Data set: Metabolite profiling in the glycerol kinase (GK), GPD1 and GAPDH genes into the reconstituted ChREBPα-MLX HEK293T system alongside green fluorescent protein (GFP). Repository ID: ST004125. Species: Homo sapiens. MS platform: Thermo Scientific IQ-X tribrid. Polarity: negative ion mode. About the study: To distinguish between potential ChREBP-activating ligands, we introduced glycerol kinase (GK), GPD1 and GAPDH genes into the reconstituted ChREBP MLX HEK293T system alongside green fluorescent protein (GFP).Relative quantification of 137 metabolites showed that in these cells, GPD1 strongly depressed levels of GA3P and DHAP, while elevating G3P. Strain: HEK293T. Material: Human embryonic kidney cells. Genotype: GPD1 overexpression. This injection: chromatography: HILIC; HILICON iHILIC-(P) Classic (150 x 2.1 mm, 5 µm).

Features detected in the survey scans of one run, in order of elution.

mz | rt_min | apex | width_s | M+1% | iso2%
754.416 | 14.93 | 1.9e4 | 8 | - | -
845.223 | 14.93 | 1.9e4 | 9 | 78 | -
698.272 | 14.93 | 1.8e4 | 9 | - | -
555.824 | 14.93 | 1.8e4 | 12 | - | -
305.920 | 14.93 | 1.8e4 | 15 | - | -
315.898 | 14.93 | 1.7e4 | 13 | - | -
944.020 | 14.93 | 1.7e4 | 6 | - | -
732.426 | 14.93 | 1.7e4 | 6 | - | -
468.855 | 14.93 | 1.7e4 | 15 | - | -
376.884 | 14.93 | 1.6e4 | 14 | - | -
878.208 | 14.93 | 1.6e4 | 9 | - | -
612.304 | 14.93 | 1.4e4 | 9 | - | -
898.205 | 14.93 | 1.3e4 | 9 | 87 | -
100.219 | 14.93 | 1.3e4 | 12 | - | -
73.726 | 14.93 | 1.3e4 | 14 | - | -
318.915 | 14.93 | 1.2e4 | 15 | - | -
522.863 | 14.95 | 6.8e4 | 15 | - | -
312.914 | 14.95 | 5.1e4 | 16 | - | -
484.850 | 14.95 | 4.8e4 | 17 | - | -
244.963 | 14.95 | 4.4e4 | 18 | - | -
808.059 | 14.95 | 3.2e4 | 9 | - | -
296.919 | 14.95 | 2.9e4 | 17 | - | -
772.244 | 14.95 | 2.9e4 | 9 | 123 | -
737.416 | 14.95 | 2.7e4 | 7 | - | -
199.955 | 14.95 | 2.6e4 | 20 | - | -
825.226 | 14.95 | 2.4e4 | 9 | - | -
571.820 | 14.95 | 2.4e4 | 14 | - | -
600.815 | 14.95 | 2.1e4 | 11 | - | -
375.922 | 14.95 | 2.1e4 | 15 | - | -
719.095 | 14.95 | 1.7e4 | 7 | - | -
228.914 | 14.95 | 1.6e4 | 14 | - | -
354.892 | 14.95 | 1.6e4 | 11 | - | -
83.724 | 14.95 | 1.6e4 | 15 | - | -
100.217 | 14.95 | 1.5e4 | 14 | - | -
376.906 | 14.98 | 2.2e5 | 17 | 6 | -
693.761 | 14.98 | 1.7e5 | 7 | 21 | -
746.744 | 14.98 | 1.2e5 | 9 | 19 | -
147.963 | 14.98 | 1.1e5 | 24 | - | -
99.006 | 14.98 | 8.7e4 | 29 | - | -
799.726 | 14.98 | 8.0e4 | 9 | - | -
